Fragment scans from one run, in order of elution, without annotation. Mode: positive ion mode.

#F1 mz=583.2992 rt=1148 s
m/z 537.269 ... 100; 581.344 ... 77; 140.101 ... 48; 573.408 ... 48; 305.105 ... 46; 283.153 ... 41; 286.204 ... 41; 135.080 ... 40; 180.121 ... 39; 337.108 ... 38; 520.282 ... 38; 321.162 ... 37; 185.077 ... 37; 281.241 ... 36; 261.033 ... 35; 121.033 ... 35; 333.172 ... 34; 379.148 ... 34; 354.015 ... 34; 326.337 ... 31; 477.244 ... 31; 525.296 ... 31; 297.299 ... 31; 301.132 ... 31; 180.902 ... 31; 248.114 ... 31; 253.110 ... 31; 286.158 ... 31; 111.043 ... 30; 283.113 ... 30; 296.268 ... 30; 211.029 ... 30; 489.997 ... 30; 510.204 ... 30; 563.010 ... 30; 281.102 ... 29

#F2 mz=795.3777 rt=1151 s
m/z 262.257 ... 100; 705.340 ... 88; 287.155 ... 88; 750.336 ... 82; 267.131 ... 65; 482.199 ... 64; 749.335 ... 62; 403.221 ... 60; 263.258 ... 58; 107.049 ... 52; 451.319 ... 52; 281.152 ... 51; 706.344 ... 50; 223.063 ... 49; 257.035 ... 49; 207.130 ... 47; 208.031 ... 47; 103.131 ... 46; 493.443 ... 45; 645.062 ... 44; 728.355 ... 44; 792.457 ... 44; 439.034 ... 43; 397.181 ... 42; 283.259 ... 41; 155.113 ... 40; 182.193 ... 40; 279.030 ... 40; 284.263 ... 38; 395.057 ... 38; 308.094 ... 37; 457.230 ... 37; 242.075 ... 36; 619.563 ... 36; 735.278 ... 36; 393.244 ... 36

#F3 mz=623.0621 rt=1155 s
m/z 540.007 ... 100; 477.991 ... 34; 558.018 ... 27; 475.997 ... 19; 455.990 ... 19; 393.972 ... 17; 413.976 ... 15; 415.974 ... 13; 331.954 ... 11; 541.015 ... 10; 351.960 ... 10; 289.942 ... 10; 287.947 ... 7; 353.959 ... 6; 290.929 ... 6; 457.983 ... 5; 559.022 ... 5; 247.932 ... 5; 269.938 ... 5; 478.986 ... 5; 349.964 ... 4; 476.999 ... 4; 274.932 ... 4; 291.938 ... 4

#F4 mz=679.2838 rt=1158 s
m/z 365.137 ... 100; 337.101 ... 46; 366.137 ... 19; 676.566 ... 9; 262.250 ... 9; 251.124 ... 8; 677.375 ... 6; 338.116 ... 6; 123.119 ... 5; 229.042 ... 5; 294.204 ... 5; 237.126 ... 5; 181.090 ... 4; 358.224 ... 4; 367.144 ... 4; 393.037 ... 4; 337.234 ... 4; 510.183 ... 4; 365.194 ... 4; 231.091 ... 4; 616.568 ... 4; 677.516 ... 4; 321.245 ... 4; 139.096 ... 4; 289.070 ... 4; 495.258 ... 4; 353.226 ... 4; 267.119 ... 4; 316.276 ... 4; 317.048 ... 4; 529.878 ... 4; 367.171 ... 4; 174.969 ... 4; 233.166 ... 4; 284.278 ... 4; 181.040 ... 3

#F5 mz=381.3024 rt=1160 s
m/z 336.229 ... 100; 291.168 ... 71; 236.131 ... 38; 234.111 ... 32; 112.078 ... 29; 209.080 ... 20; 306.200 ... 17; 266.163 ... 16; 303.302 ... 16; 308.254 ... 16; 180.095 ... 16; 182.117 ... 16; 338.241 ... 16; 206.081 ... 15; 248.177 ... 15; 379.176 ... 15; 320.207 ... 15; 284.155 ... 14; 111.107 ... 13; 113.081 ... 13; 187.108 ... 13; 140.102 ... 12; 165.046 ... 12; 293.181 ... 12; 233.166 ... 12; 379.407 ... 12; 336.150 ... 11; 279.178 ... 11; 215.134 ... 11; 251.077 ... 11; 267.107 ... 11; 379.244 ... 11

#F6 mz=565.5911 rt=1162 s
m/z 282.278 ... 100; 310.311 ... 94; 327.335 ... 34; 299.307 ... 30; 283.280 ... 28; 311.311 ... 15; 309.328 ... 14; 281.295 ... 11; 195.101 ... 10; 249.156 ... 9; 162.106 ... 9; 477.203 ... 9; 489.309 ... 8; 459.278 ... 8; 563.364 ... 8; 395.174 ... 8; 120.078 ... 7; 312.310 ... 7; 186.120 ... 6; 235.102 ... 6; 177.089 ... 6; 254.820 ... 6; 504.427 ... 6; 519.241 ... 6; 322.310 ... 6; 563.284 ... 6; 366.132 ... 6; 187.047 ... 6; 337.106 ... 6; 364.163 ... 6; 253.073 ... 6; 279.093 ... 6; 395.024 ... 6; 147.118 ... 6; 338.109 ... 6; 210.119 ... 6

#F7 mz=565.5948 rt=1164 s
m/z 282.279 ... 100; 310.311 ... 95; 327.340 ... 32; 283.279 ... 23; 309.319 ... 21; 299.302 ... 19; 563.352 ... 17; 311.308 ... 15; 281.290 ... 14; 337.109 ... 14; 300.311 ... 10; 365.138 ... 10; 121.101 ... 9; 338.112 ... 8; 132.993 ... 8; 404.304 ... 8; 522.260 ... 8; 98.107 ... 8; 229.143 ... 8; 265.145 ... 8; 234.060 ... 7; 388.256 ... 7; 109.105 ... 7; 125.003 ... 7; 255.220 ... 7; 201.120 ... 7; 511.145 ... 7; 321.250 ... 7; 362.112 ... 7; 207.092 ... 7; 477.207 ... 7; 197.077 ... 7; 121.069 ... 6; 303.137 ... 6; 153.092 ... 6; 346.150 ... 6

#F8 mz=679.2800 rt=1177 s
m/z 365.136 ... 100; 337.104 ... 36; 366.137 ... 20; 677.411 ... 12; 676.594 ... 10; 646.602 ... 8; 677.580 ... 7; 664.622 ... 7; 503.290 ... 6; 341.158 ... 5; 275.087 ... 5; 495.262 ... 5; 552.324 ... 5; 591.271 ... 5; 140.069 ... 5; 335.211 ... 4; 280.267 ... 4; 383.221 ... 4; 263.168 ... 4; 338.100 ... 4; 353.221 ... 4; 339.137 ... 4; 606.487 ... 4; 288.146 ... 4; 292.179 ... 4; 123.039 ... 4; 325.328 ... 4; 381.134 ... 4; 184.979 ... 4; 337.164 ... 4; 367.152 ... 4; 263.140 ... 3; 589.267 ... 3; 550.927 ... 3; 263.231 ... 3; 135.075 ... 3

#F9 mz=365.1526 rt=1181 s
m/z 185.084 ... 100; 329.246 ... 78; 138.088 ... 72; 235.102 ... 65; 298.138 ... 62; 301.887 ... 59; 316.283 ... 59; 119.013 ... 58; 331.189 ... 58; 135.114 ... 56; 207.134 ... 55; 123.042 ... 53; 309.129 ... 53; 322.218 ... 53; 191.029 ... 53; 177.140 ... 50; 363.224 ... 50; 287.202 ... 50; 237.106 ... 48; 245.132 ... 48; 329.175 ... 48

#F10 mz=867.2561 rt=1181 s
m/z 554.012 ... 100; 555.027 ... 13; 556.016 ... 10; 135.082 ... 9; 749.259 ... 9; 244.113 ... 8; 391.282 ... 8; 117.097 ... 8; 139.074 ... 8; 231.213 ... 8; 567.011 ... 7; 863.455 ... 7; 865.634 ... 7; 256.085 ... 7; 501.002 ... 7; 278.140 ... 7; 497.185 ... 7; 865.585 ... 7; 263.029 ... 6; 807.301 ... 6; 215.028 ... 6; 538.373 ... 6; 182.094 ... 6; 223.139 ... 6; 201.038 ... 6; 554.334 ... 6; 850.207 ... 6; 317.217 ... 6; 332.156 ... 6; 639.314 ... 6; 212.103 ... 5; 686.479 ... 5; 237.113 ... 5; 274.970 ... 5; 526.989 ... 5; 693.997 ... 5

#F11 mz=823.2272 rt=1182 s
m/z 554.009 ... 100; 103.076 ... 18; 555.012 ... 16; 193.160 ... 9; 335.188 ... 9; 431.246 ... 9; 192.190 ... 8; 820.654 ... 8; 195.836 ... 8; 231.142 ... 7; 435.172 ... 7; 95.086 ... 7; 231.055 ... 7; 575.106 ... 7; 620.292 ... 7; 737.322 ... 7; 821.646 ... 7; 713.424 ... 7; 464.320 ... 7; 262.182 ... 7; 443.013 ... 7; 327.309 ... 7; 471.371 ... 7; 383.156 ... 7; 820.971 ... 7; 642.056 ... 6; 235.131 ... 6; 323.039 ... 6; 487.292 ... 6; 338.106 ... 6; 559.122 ... 6; 260.229 ... 6; 381.281 ... 6; 605.379 ... 6; 261.217 ... 6; 365.149 ... 6

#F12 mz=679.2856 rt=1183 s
m/z 365.135 ... 100; 337.105 ... 40; 366.139 ... 14; 338.108 ... 11; 677.388 ... 10; 677.526 ... 7; 495.264 ... 6; 677.450 ... 6; 615.584 ... 6; 676.469 ... 5; 676.537 ... 5; 677.339 ... 5; 262.246 ... 5; 193.086 ... 5; 287.152 ... 5; 291.216 ... 5; 551.326 ... 5; 367.128 ... 4; 147.003 ... 4; 361.155 ... 4; 153.094 ... 4; 275.090 ... 4; 239.095 ... 4; 439.197 ... 4; 199.115 ... 4; 614.370 ... 4; 153.065 ... 4; 158.975 ... 4; 283.108 ... 4; 197.073 ... 4; 463.241 ... 4; 617.374 ... 4; 539.873 ... 4; 663.457 ... 4; 347.157 ... 3; 473.027 ... 3

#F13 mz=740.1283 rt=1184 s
m/z 242.137 ... 100; 170.089 ... 51; 359.221 ... 50; 737.501 ... 40; 262.252 ... 39; 283.277 ... 38; 125.059 ... 36; 555.021 ... 34; 111.042 ... 33; 681.283 ... 33; 123.043 ... 31; 277.214 ... 31; 185.083 ... 30; 423.197 ... 30; 97.027 ... 29; 170.072 ... 28; 251.041 ... 28; 165.085 ... 28; 184.079 ... 27; 327.039 ... 27; 221.158 ... 26; 140.885 ... 26; 208.065 ... 26; 335.953 ... 26; 211.057 ... 26; 214.977 ... 26; 450.121 ... 25; 259.205 ... 25; 313.898 ... 25; 425.229 ... 25; 117.088 ... 25; 145.122 ... 25; 584.226 ... 25; 200.109 ... 24; 128.953 ... 24; 179.106 ... 24

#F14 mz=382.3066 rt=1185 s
m/z 336.230 ... 100; 291.167 ... 75; 234.111 ... 40; 292.173 ... 33; 225.160 ... 32; 180.102 ... 25; 279.170 ... 23; 337.231 ... 23; 178.084 ... 19; 126.090 ... 19; 263.141 ... 18; 338.235 ... 17; 206.124 ... 15; 112.074 ... 15; 236.123 ... 14; 293.174 ... 14; 193.080 ... 12; 178.125 ... 12; 95.088 ... 10; 157.130 ... 10; 208.130 ... 10; 120.075 ... 9; 169.158 ... 9; 98.058 ... 9; 118.999 ... 9; 293.139 ... 9; 109.101 ... 9; 177.096 ... 9; 323.158 ... 9; 205.090 ... 8; 380.223 ... 8; 259.797 ... 8; 162.103 ... 8; 174.966 ... 8; 279.257 ... 8; 336.184 ... 8

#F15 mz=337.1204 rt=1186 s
m/z 209.073 ... 100; 335.339 ... 96; 249.004 ... 92; 294.178 ... 83; 97.065 ... 77; 244.039 ... 77; 291.205 ... 76; 291.022 ... 68; 137.129 ... 66; 293.175 ... 65; 228.998 ... 62; 236.095 ... 62; 140.066 ... 61; 139.143 ... 60; 213.017 ... 58; 228.094 ... 58; 253.144 ... 58; 141.058 ... 56; 241.032 ... 56; 318.179 ... 55; 249.992 ... 54; 193.078 ... 53; 207.135 ... 53; 335.313 ... 53; 292.156 ... 51; 224.120 ... 50; 303.132 ... 50; 335.159 ... 50; 133.050 ... 50

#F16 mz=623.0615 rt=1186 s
m/z 540.007 ... 100; 477.988 ... 35; 558.015 ... 31; 475.996 ... 21; 455.987 ... 20; 393.972 ... 19; 413.972 ... 16; 415.972 ... 13; 351.959 ... 11; 541.010 ... 11; 331.956 ... 9; 289.946 ... 9; 269.935 ... 9; 457.983 ... 8; 290.926 ... 6; 478.983 ... 6; 333.950 ... 6; 353.953 ... 5; 602.017 ... 5; 559.017 ... 5; 391.973 ... 4; 329.966 ... 4; 245.934 ... 4

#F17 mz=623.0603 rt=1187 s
m/z 540.007 ... 100; 558.019 ... 33; 477.989 ... 32; 393.967 ... 29; 455.989 ... 24; 413.979 ... 19; 415.974 ... 15; 475.998 ... 15; 541.008 ... 14; 331.956 ... 14; 351.959 ... 10; 353.952 ... 9; 125.992 ... 8; 289.943 ... 7; 373.959 ... 6; 457.984 ... 6; 311.939 ... 6; 267.941 ... 6; 287.949 ... 6; 329.962 ... 5; 414.965 ... 5; 416.961 ... 5; 394.968 ... 4

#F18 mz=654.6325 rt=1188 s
m/z 337.103 ... 100; 338.102 ... 31; 636.592 ... 17; 262.253 ... 15; 280.264 ... 15; 339.111 ... 12; 325.167 ... 9; 282.277 ... 8; 298.283 ... 8; 638.610 ... 8; 157.127 ... 7; 622.573 ... 7; 281.253 ... 7; 147.116 ... 7; 280.994 ... 7; 151.073 ... 7; 337.228 ... 6; 435.011 ... 6; 581.507 ... 6; 599.226 ... 6; 219.014 ... 6; 199.030 ... 6; 361.233 ... 6; 583.262 ... 6; 236.762 ... 6; 443.257 ... 6; 175.144 ... 6; 196.064 ... 6; 275.148 ... 6; 295.092 ... 6; 377.209 ... 5; 389.246 ... 5; 636.647 ... 5; 117.090 ... 5; 567.509 ... 5; 295.151 ... 5

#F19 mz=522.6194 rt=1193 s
m/z 351.083 ... 100; 224.061 ... 93; 474.228 ... 93; 182.128 ... 92; 255.052 ... 89; 337.109 ... 89; 203.071 ... 86; 520.411 ... 86; 223.090 ... 83; 334.153 ... 83; 173.092 ... 81; 403.179 ... 79; 251.031 ... 78; 432.266 ... 78; 477.348 ... 78; 520.196 ... 77; 277.184 ... 75; 520.336 ... 75; 245.084 ... 74; 245.137 ... 74; 329.194 ... 74; 179.102 ... 73; 291.122 ... 73; 478.303 ... 72; 407.193 ... 71; 254.215 ... 70; 295.159 ... 70; 417.242 ... 70; 489.460 ... 70; 319.107 ... 67

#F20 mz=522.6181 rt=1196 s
m/z 181.967 ... 100; 231.192 ... 99; 251.032 ... 97; 520.276 ... 92; 436.221 ... 87; 410.208 ... 83; 123.044 ... 82; 379.164 ... 80; 304.222 ... 79; 403.321 ... 77; 277.177 ... 72; 338.140 ... 72; 164.999 ... 71; 223.092 ... 69; 385.276 ... 68; 233.117 ... 64; 225.069 ... 63; 253.025 ... 61; 165.102 ... 59; 389.285 ... 59; 299.176 ... 58; 209.079 ... 58

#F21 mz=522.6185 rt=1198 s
m/z 319.151 ... 100; 270.316 ... 95; 131.011 ... 79; 201.052 ... 78; 287.147 ... 62; 387.228 ... 60; 123.041 ... 58; 255.212 ... 58; 238.062 ... 53; 237.108 ... 52; 361.185 ... 52; 292.121 ... 50; 164.997 ... 50; 337.103 ... 50; 296.324 ... 48; 215.083 ... 48; 429.864 ... 48; 263.199 ... 46; 322.169 ... 46; 345.230 ... 46; 446.277 ... 46

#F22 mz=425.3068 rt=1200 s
m/z 298.163 ... 100; 382.243 ... 65; 336.238 ... 42; 123.043 ... 35; 132.102 ... 33; 324.380 ... 33; 365.179 ... 32; 365.128 ... 29; 229.104 ... 27; 279.152 ... 27; 345.246 ... 27; 167.112 ... 26; 295.143 ... 24; 307.199 ... 24; 241.095 ... 24; 375.160 ... 24; 179.071 ... 23; 423.129 ... 23; 127.134 ... 22; 187.031 ... 22; 381.281 ... 22; 145.052 ... 22; 186.043 ... 21; 96.929 ... 21; 282.279 ... 21; 220.056 ... 20; 237.117 ... 20; 243.079 ... 20; 195.056 ... 20; 158.962 ... 19; 253.118 ... 19; 391.358 ... 19; 422.368 ... 18; 423.257 ... 18; 298.966 ... 18; 140.958 ... 17

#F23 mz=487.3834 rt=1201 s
m/z 485.333 ... 100; 216.920 ... 95; 251.035 ... 66; 271.196 ... 66; 106.073 ... 59; 271.085 ... 57; 174.098 ... 56; 125.059 ... 48; 179.068 ... 47; 429.189 ... 47; 281.000 ... 46; 444.359 ... 46; 204.786 ... 45; 417.244 ... 44; 443.377 ... 44; 173.084 ... 43; 203.034 ... 42; 132.993 ... 41; 425.252 ... 41; 263.052 ... 40; 484.479 ... 40; 217.154 ... 38

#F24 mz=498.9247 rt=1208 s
m/z 226.952 ... 100; 158.963 ... 45; 451.261 ... 14; 228.963 ... 6; 98.920 ... 6; 251.027 ... 5; 253.111 ... 5; 131.003 ... 5; 306.113 ... 5; 427.181 ... 5; 296.125 ... 5; 496.242 ... 5; 339.199 ... 5; 366.140 ... 5; 454.269 ... 4; 497.356 ... 4; 283.097 ... 4; 371.196 ... 4; 433.254 ... 4; 254.814 ... 4; 497.280 ... 4; 376.971 ... 4; 437.276 ... 4; 206.896 ... 4; 178.060 ... 4; 217.101 ... 4; 315.205 ... 4; 353.035 ... 4; 356.144 ... 4; 293.171 ... 3; 421.353 ... 3

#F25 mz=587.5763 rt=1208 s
m/z 251.033 ... 100; 216.929 ... 64; 200.953 ... 62; 191.033 ... 54; 584.341 ... 47; 120.986 ... 40; 208.889 ... 37; 554.865 ... 35; 553.337 ... 33; 149.016 ... 32; 585.622 ... 32; 585.875 ... 32; 190.925 ... 31; 441.185 ... 30; 521.203 ... 30; 244.974 ... 29; 226.947 ... 28; 322.322 ... 27; 299.147 ... 26; 275.157 ... 25; 409.023 ... 24; 217.116 ... 24; 585.383 ... 23; 337.109 ... 23; 175.129 ... 22; 545.296 ... 22; 109.078 ... 22; 233.194 ... 22; 389.004 ... 22; 400.213 ... 21; 585.414 ... 21; 190.969 ... 21

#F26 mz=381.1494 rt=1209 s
m/z 336.228 ... 100; 291.172 ... 49; 279.174 ... 44; 234.111 ... 40; 337.226 ... 35; 178.087 ... 34; 112.073 ... 30; 175.037 ... 27; 292.177 ... 23; 178.122 ... 22; 168.098 ... 22; 211.076 ... 19; 206.113 ... 18; 306.225 ... 18; 209.081 ... 18; 164.997 ... 18; 126.089 ... 16; 318.246 ... 16; 149.055 ... 14; 152.073 ... 14; 225.162 ... 14; 124.071 ... 13; 235.110 ... 13; 308.205 ... 13; 245.127 ... 13; 113.072 ... 12; 335.187 ... 12; 188.022 ... 12; 233.115 ... 11; 234.083 ... 11; 337.184 ... 11; 236.124 ... 10; 295.203 ... 10; 179.091 ... 10; 316.191 ... 10; 317.071 ... 10

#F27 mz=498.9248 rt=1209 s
m/z 226.950 ... 100; 158.963 ... 97; 433.255 ... 19; 452.273 ... 8; 315.217 ... 8; 195.108 ... 7; 437.214 ... 7; 263.195 ... 7; 107.083 ... 6; 158.153 ... 6; 373.252 ... 6; 161.033 ... 6; 250.003 ... 6; 429.298 ... 6; 307.145 ... 5; 497.403 ... 5; 423.011 ... 5; 222.187 ... 5; 329.238 ... 5; 394.177 ... 5; 161.056 ... 5; 337.154 ... 5; 496.834 ... 5; 160.972 ... 5

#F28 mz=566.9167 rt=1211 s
m/z 226.953 ... 100; 158.964 ... 61; 310.311 ... 30; 282.279 ... 17; 227.955 ... 11; 283.282 ... 11; 251.038 ... 7; 281.290 ... 5; 311.318 ... 4; 299.310 ... 4; 101.071 ... 4; 511.170 ... 4; 327.339 ... 3; 564.381 ... 3; 216.924 ... 3; 251.181 ... 3; 294.944 ... 3

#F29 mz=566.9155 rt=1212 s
m/z 226.951 ... 100; 158.964 ... 37; 310.311 ... 13; 282.278 ... 8; 311.319 ... 5; 283.284 ... 5; 327.337 ... 4

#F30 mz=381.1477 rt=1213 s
m/z 291.167 ... 100; 336.225 ... 83; 126.090 ... 35; 234.118 ... 33; 180.106 ... 20; 225.156 ... 19; 280.165 ... 18; 182.122 ... 18; 178.085 ... 17; 151.075 ... 16; 211.143 ... 15; 279.167 ... 15; 208.971 ... 13; 187.039 ... 12; 235.108 ... 12; 293.136 ... 12; 343.211 ... 11; 335.212 ... 11; 307.216 ... 10; 277.133 ... 10; 208.069 ... 10; 153.108 ... 10; 294.183 ... 10; 200.107 ... 10; 152.073 ... 10; 175.035 ... 9; 309.235 ... 9; 379.178 ... 9; 184.978 ... 9; 263.138 ... 9; 157.134 ... 9; 250.153 ... 9; 311.117 ... 9

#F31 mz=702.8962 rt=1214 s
m/z 226.951 ... 100; 158.964 ... 23; 362.924 ... 15; 294.941 ... 7; 430.913 ... 6; 227.957 ... 4; 216.927 ... 3

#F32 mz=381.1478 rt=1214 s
m/z 336.227 ... 100; 291.169 ... 87; 236.127 ... 34; 311.117 ... 21; 180.108 ... 20; 178.128 ... 19; 306.213 ... 19; 379.255 ... 19; 127.100 ... 18; 234.113 ... 18; 379.287 ... 18; 227.169 ... 18; 262.158 ... 18; 123.041 ... 18; 235.116 ... 18; 250.137 ... 18; 272.199 ... 18; 208.132 ... 17; 294.184 ... 17; 206.111 ... 16; 301.151 ... 16; 379.162 ... 14; 181.097 ... 14; 205.123 ... 14

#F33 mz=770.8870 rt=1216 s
m/z 226.951 ... 100; 362.928 ... 26; 158.962 ... 16; 430.913 ... 13; 294.936 ... 5; 227.955 ... 4

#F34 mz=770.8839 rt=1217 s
m/z 226.951 ... 100; 362.927 ... 30; 430.914 ... 21; 158.964 ... 14; 294.938 ... 10; 363.932 ... 4

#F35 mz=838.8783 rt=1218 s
m/z 226.952 ... 100; 362.927 ... 43; 430.913 ... 36; 158.964 ... 14; 498.907 ... 8; 294.940 ... 6; 566.893 ... 5

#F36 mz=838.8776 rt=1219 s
m/z 226.951 ... 100; 362.929 ... 39; 430.915 ... 32; 294.936 ... 18; 158.964 ... 9; 498.900 ... 8; 227.953 ... 7; 566.885 ... 4; 835.585 ... 3; 431.917 ... 3

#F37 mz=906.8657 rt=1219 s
m/z 226.952 ... 100; 362.927 ... 40; 430.915 ... 36; 498.897 ... 13; 566.896 ... 8; 294.937 ... 7; 227.958 ... 7; 158.966 ... 6; 513.214 ... 6; 634.869 ... 5; 363.930 ... 5; 352.905 ... 4; 428.995 ... 3; 234.893 ... 3; 216.926 ... 3

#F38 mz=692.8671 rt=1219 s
m/z 226.952 ... 100; 216.923 ... 41; 158.963 ... 33; 218.920 ... 20; 352.896 ... 17; 362.922 ... 8; 354.897 ... 8; 200.952 ... 7; 420.893 ... 7; 219.924 ... 5; 232.891 ... 4; 357.151 ... 4; 288.159 ... 4; 214.987 ... 4; 228.952 ... 3; 270.975 ... 3; 690.450 ... 3; 191.033 ... 3

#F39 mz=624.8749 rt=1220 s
m/z 622.028 ... 100; 623.036 ... 16; 226.950 ... 14; 540.005 ... 12; 216.923 ... 10; 158.965 ... 7; 477.986 ... 4; 558.015 ... 4

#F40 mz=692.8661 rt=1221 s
m/z 226.952 ... 100; 216.924 ... 49; 158.963 ... 30; 352.897 ... 24; 218.919 ... 17; 410.853 ... 9; 232.893 ... 8; 422.878 ... 7; 362.934 ... 7; 354.901 ... 7; 420.890 ... 6; 286.906 ... 6; 200.948 ... 5; 284.906 ... 5; 180.960 ... 5; 218.959 ... 4; 355.269 ... 4; 129.131 ... 4; 219.954 ... 4; 496.270 ... 4; 676.461 ... 4; 294.925 ... 3; 175.130 ... 3; 332.942 ... 3; 405.337 ... 3; 103.013 ... 3; 248.866 ... 3; 559.516 ... 3; 285.914 ... 3; 191.171 ... 3; 216.892 ... 3; 379.043 ... 3; 324.146 ... 3

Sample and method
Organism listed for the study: Colostethus panamansis
Mass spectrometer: maXis
Sample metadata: medium: R2A broth; setting: ventral skin; extract: ethyl acetate
Dataset: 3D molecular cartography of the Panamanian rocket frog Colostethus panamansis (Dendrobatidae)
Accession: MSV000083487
